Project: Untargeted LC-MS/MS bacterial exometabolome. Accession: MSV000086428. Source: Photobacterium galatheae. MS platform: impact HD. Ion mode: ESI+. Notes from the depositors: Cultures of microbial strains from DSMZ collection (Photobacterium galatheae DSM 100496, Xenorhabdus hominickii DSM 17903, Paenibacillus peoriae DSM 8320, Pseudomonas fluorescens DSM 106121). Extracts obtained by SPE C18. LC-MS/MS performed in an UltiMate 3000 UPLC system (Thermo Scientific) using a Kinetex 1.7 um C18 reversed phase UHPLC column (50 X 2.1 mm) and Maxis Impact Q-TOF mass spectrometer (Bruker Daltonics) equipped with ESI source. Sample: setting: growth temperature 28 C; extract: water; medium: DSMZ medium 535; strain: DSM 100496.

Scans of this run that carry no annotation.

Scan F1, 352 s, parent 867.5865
#ProductMz	relative abundance
86.0481	231
171.0471	110
245.1643	280
272.1006	146
284.1438	131
302.1523	276
312.2737	410
324.2749	139
340.2720	401
352.2740	170
385.1933	122
397.2378	124
415.2376	102
423.3147	218
433.2598	407
435.3153	107
480.2768	334
498.2868	999
499.2890	139
510.3477	194
516.2979	619
593.3879	124
629.3834	145
742.4948	110
819.5688	287
820.5606	103
837.5782	425
855.5894	484

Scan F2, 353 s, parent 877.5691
#ProductMz	relative abundance
455.2392	5
499.2869	5
693.3842	7
764.4822	13
859.5546	5
875.5497	14
877.5690	999

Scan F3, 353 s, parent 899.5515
#ProductMz	relative abundance
228.9615	39
259.1787	26
339.2891	21
347.1522	19
368.2986	18
388.1526	30
403.1879	19
618.4119	31
641.3243	128
642.3297	44
671.3351	46
823.4897	31
825.5136	999
826.5164	428
827.5203	117
828.5132	19
837.5290	36
855.5239	341
856.5291	178
857.5411	39
899.5584	19

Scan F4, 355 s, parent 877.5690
#ProductMz	relative abundance
455.2474	7
499.2901	6
693.3766	6
764.4740	13
765.4795	15
875.5560	20
877.5687	999

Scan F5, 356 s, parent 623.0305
#ProductMz	relative abundance
125.9546	38
228.9613	128
289.9283	70
331.9395	107
351.9449	53
352.9301	52
353.9437	55
393.9636	172
411.9687	47
413.9646	83
415.9628	93
455.9801	177
457.9751	71
475.9848	230
477.9835	337
478.9832	39
540.0038	883
541.0042	60
558.0133	286
559.0241	44
623.0331	999

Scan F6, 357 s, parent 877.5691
#ProductMz	relative abundance
86.0494	21
215.1144	8
245.1690	15
272.1052	9
284.1409	13
302.1529	7
338.2923	34
366.2899	19
369.2315	7
397.2375	8
433.2620	16
449.3316	18
470.2882	7
480.2770	23
498.2872	69
499.2867	19
516.3011	36
517.2990	11
536.3699	9
619.4095	11
655.4387	7
750.5095	7
764.4821	11
845.5784	11
846.5781	11
863.5950	19
875.5773	11
877.5702	999

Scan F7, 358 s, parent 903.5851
#ProductMz	relative abundance
455.2390	6
498.2859	6
499.2863	6
693.3827	5
790.5003	11
825.5045	7
826.5148	10
856.5265	7
903.5851	999

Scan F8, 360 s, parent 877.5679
#ProductMz	relative abundance
86.0485	315
171.0460	132
215.1140	144
245.1659	239
254.0904	119
272.1053	185
284.1449	222
302.1538	135
338.2919	610
339.2941	134
366.2868	464
367.1866	123
397.2353	140
433.2588	253
434.2640	136
449.3317	353
480.2753	421
498.2879	970
499.2885	184
516.2995	645
536.3657	204
601.3912	125
619.4077	175
750.5046	189
845.5815	373
846.5786	123
863.5960	359
877.5705	999

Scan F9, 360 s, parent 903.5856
#ProductMz	relative abundance
790.5011	5
791.5025	8
883.6049	6
903.5852	999

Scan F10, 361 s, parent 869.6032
#ProductMz	relative abundance
86.0489	158
215.1140	163
245.1625	298
254.0920	201
272.1030	148
284.1415	200
302.1541	165
326.2911	408
327.2931	225
354.2915	450
385.1979	151
433.2580	416
437.3304	390
455.3428	194
470.2932	160
480.2761	374
498.2891	999
499.2938	170
516.2993	750
524.3718	270
607.4033	191
625.4182	164
681.5148	154
833.5881	390
834.5852	171
851.5867	330
852.5945	185
869.6066	398

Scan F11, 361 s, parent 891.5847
#ProductMz	relative abundance
563.4980	6
693.3947	9
778.5057	12
779.5144	6
889.5639	14
891.5843	999

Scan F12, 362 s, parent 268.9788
#ProductMz	relative abundance
98.9392	59
104.9489	999
105.9509	55
186.9657	122

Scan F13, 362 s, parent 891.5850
#ProductMz	relative abundance
245.1607	5
354.2881	6
455.2435	7
499.2924	6
693.3726	6
778.4910	10
863.5899	6
889.5964	11
891.5857	999

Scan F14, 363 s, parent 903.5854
#ProductMz	relative abundance
140.0285	10
171.0450	7
455.2370	7
499.2917	10
760.5013	7
762.4979	8
791.4952	8
826.5325	9
903.5848	999

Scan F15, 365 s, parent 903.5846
#ProductMz	relative abundance
132.9500	12
228.9728	15
292.9377	9
760.4976	10
763.5215	10
790.4887	17
826.4996	10
847.5865	11
885.5875	12
903.5851	999

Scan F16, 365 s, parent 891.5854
#ProductMz	relative abundance
176.0324	20
184.8564	18
228.9589	43
352.3005	26
433.2605	23
498.2868	23
594.9178	19
749.4893	18
863.5838	17
889.5886	19
891.5866	999

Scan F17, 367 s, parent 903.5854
#ProductMz	relative abundance
228.9599	37
761.5021	22
885.5806	26
900.4584	22
903.5851	999

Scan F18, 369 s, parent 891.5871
#ProductMz	relative abundance
104.9480	35
123.0023	33
128.9114	48
245.1608	48
296.9544	32
414.2864	32
415.2180	37
463.3571	37
480.2589	34
498.2835	72
505.3031	30
516.3008	44
536.5035	34
719.4740	34
859.6018	32
888.5938	30
891.5860	999

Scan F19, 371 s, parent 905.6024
#ProductMz	relative abundance
455.2421	6
792.5063	8
903.5859	19
905.6015	999

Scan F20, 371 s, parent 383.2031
#ProductMz	relative abundance
80.9004	62
104.9493	132
123.0387	49
184.8571	218
251.0677	54
301.1941	999
302.1974	160

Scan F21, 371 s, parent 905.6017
#ProductMz	relative abundance
499.2884	5
792.5131	12
793.5225	5
903.5876	8
905.6013	999

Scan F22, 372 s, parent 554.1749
#ProductMz	relative abundance
123.0004	60
167.0211	74
223.0394	999
224.0394	135
225.0186	623
226.0177	93
227.0121	115
228.9646	58
266.9764	76
268.9716	62
281.0314	94
284.9906	516
285.9918	142
286.9883	78
299.0458	770
300.0466	241
301.0465	91
301.1937	446
303.0015	97
355.0581	899
356.0605	443
357.0579	221
359.0137	106
371.0886	156
372.0902	55
474.2918	56
550.6258	93
551.6260	182

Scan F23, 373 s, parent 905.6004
#ProductMz	relative abundance
693.3889	5
792.5144	9
905.6011	999

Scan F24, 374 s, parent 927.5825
#ProductMz	relative abundance
223.1443	38
228.9514	42
388.1463	44
498.2912	35
519.2631	37
641.3261	97
646.4576	35
760.4999	36
779.5020	38
853.5421	999
854.5567	377
855.5535	98
883.5624	419
884.5572	230

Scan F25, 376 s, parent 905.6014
#ProductMz	relative abundance
86.0487	17
184.8612	10
282.1974	7
284.1449	9
291.1405	8
302.1528	11
366.3217	8
425.3293	8
433.2517	12
451.1998	9
451.3423	8
459.3448	9
477.3717	10
480.2819	20
498.2894	38
499.2890	19
516.3029	21
517.3051	9
693.3727	8
762.4973	9
763.5083	8
792.5198	7
873.6057	10
891.6212	9
892.6301	11
903.5924	14
905.6011	999

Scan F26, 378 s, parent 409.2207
#ProductMz	relative abundance
104.9486	123
162.0184	27
164.9641	26
184.8598	21
209.0537	26
327.2127	999
328.2148	194
329.2225	41
351.1670	19
382.2567	53
407.1901	28

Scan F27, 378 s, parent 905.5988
#ProductMz	relative abundance
86.0486	10
215.1135	12
245.1661	17
253.1249	8
254.0930	8
261.1219	19
272.0999	8
284.1415	17
302.1539	13
366.3253	17
394.3177	19
433.2594	17
459.3051	11
471.2821	12
477.3611	11
480.2850	11
498.2860	52
499.3031	12
516.2992	28
647.4406	10
665.4480	13
792.5104	8
793.5139	9
873.6060	11
881.6401	8
891.6389	11
903.5807	13
905.6011	999

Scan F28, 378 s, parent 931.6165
#ProductMz	relative abundance
123.0018	13
215.1198	12
261.1226	35
277.1249	13
435.3000	23
459.3008	29
499.2990	12
519.2526	32
641.3080	25
642.3337	15
701.3777	13
791.5007	14
818.5261	14
853.5515	33
854.5544	65
855.5366	23
883.5491	17
884.5627	16
929.5139	20
931.6157	999

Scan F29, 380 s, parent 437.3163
#ProductMz	relative abundance
104.9500	57
123.0032	21
164.1234	20
179.0714	23
193.0540	20
239.1395	195
240.1469	19
283.2503	28
340.3040	31
365.1838	20
419.1843	21
437.3159	999

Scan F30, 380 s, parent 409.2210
#ProductMz	relative abundance
104.9480	237
162.0160	103
184.8593	99
186.9654	57
221.0902	50
223.0644	46
327.2129	999
328.2184	216
382.2567	130
407.2021	52
407.2300	63

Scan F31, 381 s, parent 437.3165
#ProductMz	relative abundance
97.0192	21
104.9470	22
121.0609	19
191.0412	17
205.0984	21
239.1388	159
240.1448	37
283.2458	35
321.1194	18
340.3154	20
382.2656	21
435.1967	23
435.2383	19
437.3164	999

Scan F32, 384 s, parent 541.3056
#ProductMz	relative abundance
104.9474	15
176.0376	16
184.8594	24
223.0700	10
228.9594	24
243.1121	13
247.1060	22
255.0965	13
256.2433	23
261.1240	999
262.1272	115
263.1255	11
282.2630	11
283.2656	18
301.1185	10
311.2740	31
315.2107	16
459.2962	116
460.3020	51
497.2738	24
539.2515	12
539.2868	10

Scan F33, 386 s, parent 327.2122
#ProductMz	relative abundance
80.9014	62
104.9498	155
160.9837	96
162.0171	179
162.9995	59
164.9569	82
175.0042	101
176.0331	130
182.8622	57
184.8592	999
185.8607	133
191.0497	60
197.0464	57
327.2094	55

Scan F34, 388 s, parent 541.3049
#ProductMz	relative abundance
123.0025	31
128.9151	40
132.9516	34
146.9662	37
176.0316	52
184.8596	159
199.1421	35
209.0534	35
228.9605	34
243.1108	45
256.2374	52
261.1232	999
262.1241	127
275.1398	123
282.2561	37
283.2684	48
311.2797	35
343.1167	39
459.3002	77
460.3120	36
497.2745	60
498.2779	79
539.2778	36
541.3022	34

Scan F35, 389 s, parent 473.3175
#ProductMz	relative abundance
62.9273	20
104.9487	78
175.0058	23
184.8595	149
228.9578	30
247.1038	32
251.0289	45
261.1235	864
262.1254	187
275.1403	999
276.1434	141
277.1421	21
307.0875	45
337.0894	30
471.3105	20

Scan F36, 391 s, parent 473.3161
#ProductMz	relative abundance
104.9488	63
123.0405	29
128.9160	26
149.0950	27
160.9844	25
184.8604	157
185.8642	38
186.9654	39
193.0514	25
237.0928	41
251.0266	55
261.1245	999
262.1271	141
275.1392	360
276.1425	83
277.1458	31
307.0946	31
363.1505	30
470.3105	31
471.1651	27
473.3183	44

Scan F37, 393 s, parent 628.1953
#ProductMz	relative abundance
72.9953	93
91.0109	53
167.0233	127
223.0396	628
224.0401	160
225.0180	280
226.0185	68
266.9814	89
281.0334	104
284.9912	344
285.9911	83
286.9897	76
297.0657	93
299.0457	550
300.0491	192
301.0410	78
303.0001	64
341.0027	54
355.0569	999
356.0584	403
357.0543	262
359.0184	286
360.0148	105
361.0150	75
371.0911	237
372.0946	64
373.0723	122
429.0807	74

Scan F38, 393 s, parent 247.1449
#ProductMz	relative abundance
80.8979	83
82.8960	101
83.0127	55
104.9486	88
107.0186	69
124.0474	999
125.0489	49
148.0512	281
165.0795	62
184.8600	68

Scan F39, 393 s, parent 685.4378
#ProductMz	relative abundance
175.0032	16
184.8607	67
186.9650	17
275.1411	18
282.9925	15
311.1274	15
369.1815	15
408.3118	21
446.7122	17
519.2597	135
520.2576	40
549.4948	28
553.3281	21
685.4387	999

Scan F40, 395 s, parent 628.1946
#ProductMz	relative abundance
72.9965	71
149.0090	104
167.0220	60
184.8557	56
223.0390	615
224.0395	195
225.0193	211
226.0205	73
227.0161	60
281.0304	68
284.9906	443
285.9893	102
286.9883	73
297.0688	85
299.0444	644
300.0450	245
301.0443	120
355.0576	999
356.0582	364
357.0548	161
358.0589	73
359.0168	270
360.0186	75
362.0171	59
371.0898	191
372.0911	89
373.0745	118
429.0807	72

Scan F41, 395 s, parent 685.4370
#ProductMz	relative abundance
128.9154	12
184.8604	40
237.0856	23
267.1029	13
267.1371	13
275.1427	25
285.7945	12
305.2285	13
329.1487	16
369.1588	14
446.7056	12
519.2601	97
520.2556	31
549.4816	14
683.4449	16
685.4356	999

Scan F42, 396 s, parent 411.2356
#ProductMz	relative abundance
104.9486	150
123.0009	49
151.0750	37
184.8572	155
186.8586	61
329.2266	999
330.2341	206
335.3342	53
381.3516	41
384.2800	52
391.2010	42
408.3171	90
409.2092	52
409.3143	58

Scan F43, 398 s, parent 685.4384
#ProductMz	relative abundance
102.9673	12
183.0325	10
184.8615	26
186.9670	11
228.9566	12
237.0846	14
242.8227	15
261.1156	13
275.1371	43
497.2743	21
519.2556	105
520.2663	33
549.4827	16
683.2852	18
685.4377	999

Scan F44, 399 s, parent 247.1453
#ProductMz	relative abundance
80.8993	93
82.8964	65
83.0111	57
107.0219	49
124.0479	999
125.0485	66
148.0518	220
165.0813	53
184.8575	225

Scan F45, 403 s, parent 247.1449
#ProductMz	relative abundance
80.8973	89
104.9467	72
107.0185	81
121.0460	60
124.0475	999
148.0533	252
162.8732	63
164.9610	51
165.0816	73
184.8569	121

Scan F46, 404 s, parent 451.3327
#ProductMz	relative abundance
82.8942	22
104.9497	72
175.0024	30
184.8582	161
186.8607	22
193.0546	22
237.0847	47
239.1390	85
240.1507	25
286.9682	25
367.1630	22
392.2707	22
413.2591	39
424.3061	61
425.3149	27
449.2961	31
451.3326	999

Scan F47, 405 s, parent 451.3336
#ProductMz	relative abundance
123.0021	20
184.8598	117
226.8555	15
236.1522	17
239.1389	85
268.9766	32
279.1429	17
393.2386	21
413.2573	42
424.3069	20
449.2507	22
449.3235	18
451.3326	999

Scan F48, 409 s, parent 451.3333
#ProductMz	relative abundance
104.9495	121
123.0003	71
176.0339	121
184.8593	277
186.9629	95
193.0555	53
205.0639	65
219.0778	59
239.1412	55
279.1360	63
391.1998	86
448.3963	56
449.2380	52
449.2726	101
451.3323	999

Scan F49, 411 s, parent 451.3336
#ProductMz	relative abundance
104.9488	121
123.0016	90
162.0193	55
175.0040	62
184.8586	264
186.9662	64
223.1093	121
239.1436	68
287.1344	57
315.1743	44
319.2058	50
367.1641	66
391.1941	44
449.2432	119
451.3340	999

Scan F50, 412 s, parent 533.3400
#ProductMz	relative abundance
104.9492	145
123.0054	60
123.0771	51
147.0352	46
184.8595	418
186.9646	79
193.0572	46
209.0512	48
248.0684	59
277.1286	57
282.2646	61
284.7885	51
346.7816	65
387.2368	53
451.3310	999
452.3332	304
453.3434	58
458.3896	73
465.3470	174
466.3575	85
497.2699	100
513.3732	46
530.4440	48
531.4329	229

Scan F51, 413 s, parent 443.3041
#ProductMz	relative abundance
93.0237	32
104.9479	35
137.0200	24
162.8722	27
176.0375	41
177.0572	23
184.8595	334
185.8588	44
204.8930	25
243.1129	94
244.1112	42
245.1275	999
246.1286	212
259.1430	49
305.1156	22
313.1494	33
359.2074	24
441.2161	28
441.2831	50
443.3083	79
